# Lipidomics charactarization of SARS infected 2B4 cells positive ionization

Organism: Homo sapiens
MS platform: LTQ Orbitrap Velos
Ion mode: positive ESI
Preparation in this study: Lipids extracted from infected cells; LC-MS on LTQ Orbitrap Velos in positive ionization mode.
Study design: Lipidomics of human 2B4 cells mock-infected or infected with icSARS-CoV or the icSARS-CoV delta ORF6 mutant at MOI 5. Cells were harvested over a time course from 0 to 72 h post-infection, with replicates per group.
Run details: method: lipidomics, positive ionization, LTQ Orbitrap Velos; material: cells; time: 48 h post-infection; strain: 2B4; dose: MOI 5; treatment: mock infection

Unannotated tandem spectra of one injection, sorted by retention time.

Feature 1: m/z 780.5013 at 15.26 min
LARGE (>20%) at m/z 291.215 / 720.538 / 763.542.
SMALL (<20%) at m/z 235.086 / 247.192 / 279.113 / 323.156 / 335.244 / 637.365 / 762.732.

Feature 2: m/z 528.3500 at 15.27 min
LARGE (>20%) at m/z 387.283 / 485.339.
SMALL (<20%) at m/z 385.271 / 386.271 / 485.991 / 510.302.

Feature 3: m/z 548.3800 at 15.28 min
LARGE (>20%) at m/z 505.221 / 531.352.
SMALL (<20%) at m/z 407.250 / 425.252 / 443.261 / 461.256 / 505.866 / 513.353 / 530.320 / 531.981.

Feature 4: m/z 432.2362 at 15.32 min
LARGE (>20%) at m/z 317.195 / 318.236 / 361.252 / 362.262 / 415.198.
SMALL (<20%) at m/z 279.127 / 280.169 / 385.298 / 386.356 / 414.445.

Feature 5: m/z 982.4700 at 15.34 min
LARGE (>20%) at m/z 493.255 / 494.208 / 513.173 / 777.403 / 779.384 / 797.363 / 896.410.
SMALL (<20%) at m/z 228.968 / 495.334 / 965.531.

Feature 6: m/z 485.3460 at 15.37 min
LARGE (>20%) at m/z 291.175 / 359.182.
SMALL (<20%) at m/z 132.992 / 165.020 / 177.027 / 271.091 / 335.197 / 397.256 / 441.292 / 442.313.

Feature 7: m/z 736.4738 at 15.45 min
LARGE (>20%) at m/z 676.510 / 719.505.
SMALL (<20%) at m/z 235.072 / 247.170 / 279.099 / 291.214 / 335.235 / 593.345 / 675.509 / 720.204.

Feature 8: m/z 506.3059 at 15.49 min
LARGE (>20%) at m/z 489.323 / 506.312.
SMALL (<20%) at m/z 265.129 / 325.029 / 407.201 / 408.320 / 471.269 / 487.409 / 488.385.

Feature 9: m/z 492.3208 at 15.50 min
LARGE (>20%) at m/z 475.297.
SMALL (<20%) at m/z 363.272 / 419.226 / 421.305 / 422.292 / 436.223 / 455.356 / 456.286 / 474.320 / 483.710.

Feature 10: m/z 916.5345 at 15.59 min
LARGE (>20%) at m/z 283.043 / 291.182 / 335.193 / 899.538.
SMALL (<20%) at m/z 239.013 / 247.139 / 317.221 / 327.082 / 371.184 / 773.403.

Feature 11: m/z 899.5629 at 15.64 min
LARGE (>20%) at m/z 484.326 / 528.377 / 572.403 / 616.463 / 660.469 / 748.533 / 764.506 / 792.575 / 808.538 / 882.554.

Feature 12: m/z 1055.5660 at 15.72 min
LARGE (>20%) at m/z 361.233 / 413.258 / 502.266 / 554.254.

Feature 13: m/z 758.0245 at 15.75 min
LARGE (>20%) at m/z 184.024 / 339.985 / 740.464 / 741.372.
SMALL (<20%) at m/z 503.344 / 603.575 / 698.669 / 722.413 / 723.536 / 739.497.

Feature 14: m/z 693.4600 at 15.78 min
LARGE (>20%) at m/z 676.460.
SMALL (<20%) at m/z 235.052 / 236.046 / 279.078 / 291.181 / 292.202 / 335.240 / 336.225 / 550.369 / 675.443.

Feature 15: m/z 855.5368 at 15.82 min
LARGE (>20%) at m/z 440.285 / 484.344 / 528.377 / 572.422 / 616.443 / 704.505 / 707.426 / 720.505 / 764.532 / 837.579.

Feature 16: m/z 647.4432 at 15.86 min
LARGE (>20%) at m/z 587.413 / 630.425.
SMALL (<20%) at m/z 235.048 / 291.196 / 335.200 / 505.246 / 629.785 / 631.408.

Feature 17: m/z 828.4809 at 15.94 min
LARGE (>20%) at m/z 283.033 / 291.181 / 327.048 / 335.225 / 685.308 / 811.443.
SMALL (<20%) at m/z 194.963 / 238.984 / 247.144 / 317.171.

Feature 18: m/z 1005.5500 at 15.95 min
LARGE (>20%) at m/z 493.266 / 494.317 / 536.362 / 777.474 / 778.393 / 820.521 / 987.499 / 988.567.
SMALL (<20%) at m/z 251.185 / 535.415.

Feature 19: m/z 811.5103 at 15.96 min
LARGE (>20%) at m/z 296.153 / 340.202 / 440.320 / 484.357 / 515.299 / 528.372 / 572.401 / 660.470 / 720.492 / 794.508.

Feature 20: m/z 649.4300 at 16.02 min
LARGE (>20%) at m/z 235.079 / 291.195 / 505.251 / 631.436 / 632.409.
SMALL (<20%) at m/z 191.052 / 279.088 / 292.183 / 323.125 / 335.218.

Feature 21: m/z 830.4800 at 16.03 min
LARGE (>20%) at m/z 283.016 / 285.019 / 291.169 / 335.207 / 812.404 / 813.466.
SMALL (<20%) at m/z 247.124 / 292.158 / 329.055 / 687.307.

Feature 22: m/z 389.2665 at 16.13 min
LARGE (>20%) at m/z 103.005 / 203.145 / 269.180.
SMALL (<20%) at m/z 131.001 / 157.028 / 171.082 / 287.183 / 351.176 / 353.175 / 371.217.

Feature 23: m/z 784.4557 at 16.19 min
LARGE (>20%) at m/z 283.011 / 291.199 / 327.042 / 335.207 / 641.314 / 767.458.
SMALL (<20%) at m/z 194.983 / 238.989 / 247.137 / 371.061.

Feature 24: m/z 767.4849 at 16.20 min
LARGE (>20%) at m/z 296.172 / 340.193 / 440.310 / 471.294 / 484.343 / 528.367 / 616.448 / 633.412 / 676.465 / 750.514.

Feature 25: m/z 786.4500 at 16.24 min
LARGE (>20%) at m/z 183.994 / 283.010 / 285.013 / 291.163 / 335.190 / 643.286 / 768.475 / 769.408.
SMALL (<20%) at m/z 292.164 / 329.062.

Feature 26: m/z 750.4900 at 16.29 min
LARGE (>20%) at m/z 715.415 / 733.465.
SMALL (<20%) at m/z 249.082 / 291.195 / 313.203 / 314.193 / 475.285 / 514.353 / 515.341 / 732.581.

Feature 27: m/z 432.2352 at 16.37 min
LARGE (>20%) at m/z 361.251 / 415.171.
SMALL (<20%) at m/z 255.170 / 288.177 / 317.166 / 320.795 / 362.224 / 376.251 / 397.238 / 414.238.

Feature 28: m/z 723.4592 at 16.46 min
LARGE (>20%) at m/z 296.162 / 340.199 / 440.322 / 471.302 / 484.353 / 515.305 / 572.428 / 632.455 / 660.445 / 706.497.

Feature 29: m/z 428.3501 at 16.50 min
LARGE (>20%) at m/z 298.977 / 328.254 / 340.965 / 355.188 / 382.188 / 397.258 / 410.246 / 411.234.
SMALL (<20%) at m/z 271.092 / 342.027.

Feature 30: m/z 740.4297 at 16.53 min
LARGE (>20%) at m/z 283.028 / 291.188 / 327.063 / 335.212 / 597.272 / 723.424.
SMALL (<20%) at m/z 150.946 / 194.979 / 239.065 / 247.172.

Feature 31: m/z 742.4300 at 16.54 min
LARGE (>20%) at m/z 285.038 / 291.184 / 335.217 / 599.275 / 725.387.
SMALL (<20%) at m/z 152.930 / 196.991 / 247.221 / 329.062 / 373.155.

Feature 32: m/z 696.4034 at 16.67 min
LARGE (>20%) at m/z 150.956 / 283.033 / 291.174 / 327.070 / 335.188 / 553.219 / 679.336.
SMALL (<20%) at m/z 194.973 / 238.999 / 247.148.

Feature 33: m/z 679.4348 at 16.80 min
LARGE (>20%) at m/z 296.165 / 340.208 / 384.238 / 427.308 / 440.322 / 471.311 / 515.379 / 528.394 / 588.431 / 662.442.

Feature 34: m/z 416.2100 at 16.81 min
LARGE (>20%) at m/z 119.038 / 120.037 / 296.103.
SMALL (<20%) at m/z 126.979 / 133.010 / 277.084 / 278.074 / 295.077 / 398.241 / 399.260.

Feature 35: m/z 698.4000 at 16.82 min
LARGE (>20%) at m/z 152.947 / 285.026 / 291.193 / 335.201 / 555.234 / 681.398.
SMALL (<20%) at m/z 241.013 / 247.133 / 329.049 / 680.762.

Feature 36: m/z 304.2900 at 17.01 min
LARGE (>20%) at m/z 122.028 / 212.201 / 256.222 / 286.217.
SMALL (<20%) at m/z 74.090 / 242.190 / 248.126 / 258.210 / 285.193 / 287.128.

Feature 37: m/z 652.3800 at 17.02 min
LARGE (>20%) at m/z 150.917 / 283.036 / 291.158 / 335.182 / 509.186 / 635.342.
SMALL (<20%) at m/z 184.001 / 209.023 / 259.096 / 327.031.

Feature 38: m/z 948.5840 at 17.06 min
LARGE (>20%) at m/z 513.344 / 713.444 / 913.555.
SMALL (<20%) at m/z 273.135 / 313.195 / 473.276 / 601.333 / 673.402 / 801.446 / 931.542.

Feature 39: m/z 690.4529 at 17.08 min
LARGE (>20%) at m/z 183.995 / 587.373 / 617.391 / 655.353 / 672.257 / 673.347 / 681.711.
SMALL (<20%) at m/z 505.329 / 549.516 / 599.344.

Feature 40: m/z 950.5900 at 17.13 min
LARGE (>20%) at m/z 915.507.
SMALL (<20%) at m/z 313.169 / 474.242 / 513.324 / 514.323 / 515.342 / 675.346 / 714.456 / 715.435 / 933.548.

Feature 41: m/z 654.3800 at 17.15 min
LARGE (>20%) at m/z 152.928 / 259.143 / 285.040 / 291.172 / 335.195 / 510.234 / 511.206 / 636.410 / 637.361.
SMALL (<20%) at m/z 292.176.

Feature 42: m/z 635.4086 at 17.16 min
LARGE (>20%) at m/z 296.174 / 340.213 / 396.289 / 427.319 / 441.328 / 471.307 / 484.346 / 544.398 / 559.362 / 618.416.

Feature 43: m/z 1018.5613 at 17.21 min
LARGE (>20%) at m/z 493.257 / 549.354 / 777.375 / 833.447 / 1001.505.
SMALL (<20%) at m/z 209.062 / 265.130 / 793.557 / 828.535 / 1000.796.

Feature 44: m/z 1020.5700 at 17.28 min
LARGE (>20%) at m/z 494.235 / 550.295 / 778.466 / 779.431 / 834.481 / 835.471 / 1003.505.
SMALL (<20%) at m/z 493.254 / 495.252 / 551.390.

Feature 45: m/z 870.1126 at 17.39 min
LARGE (>20%) at m/z 496.041 / 853.174.
SMALL (<20%) at m/z 339.979 / 496.691 / 514.039 / 851.635.

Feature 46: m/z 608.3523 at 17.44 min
LARGE (>20%) at m/z 150.954 / 283.061 / 291.203 / 465.180 / 591.288.
SMALL (<20%) at m/z 165.049 / 209.049 / 253.084 / 327.062 / 335.208.

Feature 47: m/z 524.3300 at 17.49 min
LARGE (>20%) at m/z 184.026.
SMALL (<20%) at m/z 184.994 / 505.343 / 506.359.

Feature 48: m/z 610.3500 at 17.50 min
LARGE (>20%) at m/z 152.961 / 285.054 / 291.190 / 467.173 / 593.328.
SMALL (<20%) at m/z 165.033 / 209.043 / 253.085 / 335.233 / 466.228.

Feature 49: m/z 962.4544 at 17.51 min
LARGE (>20%) at m/z 227.020 / 759.376 / 795.370 / 927.437 / 945.468.
SMALL (<20%) at m/z 475.257 / 511.228 / 569.385 / 641.275 / 741.362.

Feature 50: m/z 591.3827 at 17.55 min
LARGE (>20%) at m/z 296.209 / 427.305 / 440.343 / 485.375 / 515.390 / 528.362 / 574.414.
SMALL (<20%) at m/z 239.151 / 383.293 / 457.301.

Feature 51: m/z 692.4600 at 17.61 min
LARGE (>20%) at m/z 184.008 / 563.284 / 601.358 / 618.466 / 619.350 / 657.394 / 674.518 / 675.450.
SMALL (<20%) at m/z 562.241 / 600.382.

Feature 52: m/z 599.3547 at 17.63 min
LARGE (>20%) at m/z 437.230 / 543.278.
SMALL (<20%) at m/z 221.052 / 323.135 / 347.180 / 395.190 / 544.274 / 581.236 / 582.337 / 599.347.

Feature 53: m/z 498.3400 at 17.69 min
LARGE (>20%) at m/z 184.014 / 479.351 / 480.303.
SMALL (<20%) at m/z 104.071 / 185.000 / 186.036 / 441.202 / 442.203 / 478.341 / 480.977.

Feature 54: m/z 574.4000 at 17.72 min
LARGE (>20%) at m/z 291.207 / 431.224 / 557.377.
SMALL (<20%) at m/z 165.052 / 184.019 / 235.068 / 249.091 / 335.221 / 417.206 / 556.424.

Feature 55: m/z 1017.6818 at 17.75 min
LARGE (>20%) at m/z 496.349 / 522.340 / 625.463.
SMALL (<20%) at m/z 478.340 / 504.355 / 510.348 / 522.975 / 536.359 / 679.407 / 958.700.

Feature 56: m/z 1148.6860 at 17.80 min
LARGE (>20%) at m/z 513.333 / 713.435 / 873.508 / 913.562 / 1113.648.
SMALL (<20%) at m/z 313.209 / 473.281 / 601.341 / 673.403 / 801.441.

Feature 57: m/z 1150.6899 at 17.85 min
LARGE (>20%) at m/z 915.571 / 1115.627.
SMALL (<20%) at m/z 313.179 / 513.304 / 514.339 / 674.386 / 714.429 / 715.424 / 874.555 / 875.483.

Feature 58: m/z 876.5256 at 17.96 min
LARGE (>20%) at m/z 313.176 / 401.160 / 513.326 / 601.322 / 713.444 / 841.436 / 859.511.
SMALL (<20%) at m/z 201.047 / 529.284 / 729.339.

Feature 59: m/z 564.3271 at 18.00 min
LARGE (>20%) at m/z 421.143 / 547.273.
SMALL (<20%) at m/z 150.988 / 165.047 / 209.082 / 239.013 / 283.067 / 291.195 / 327.076 / 335.231.

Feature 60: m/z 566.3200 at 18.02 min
LARGE (>20%) at m/z 121.064 / 153.012 / 165.090.
SMALL (<20%) at m/z 109.023 / 151.015 / 153.047 / 197.038 / 209.116 / 247.204 / 291.230.
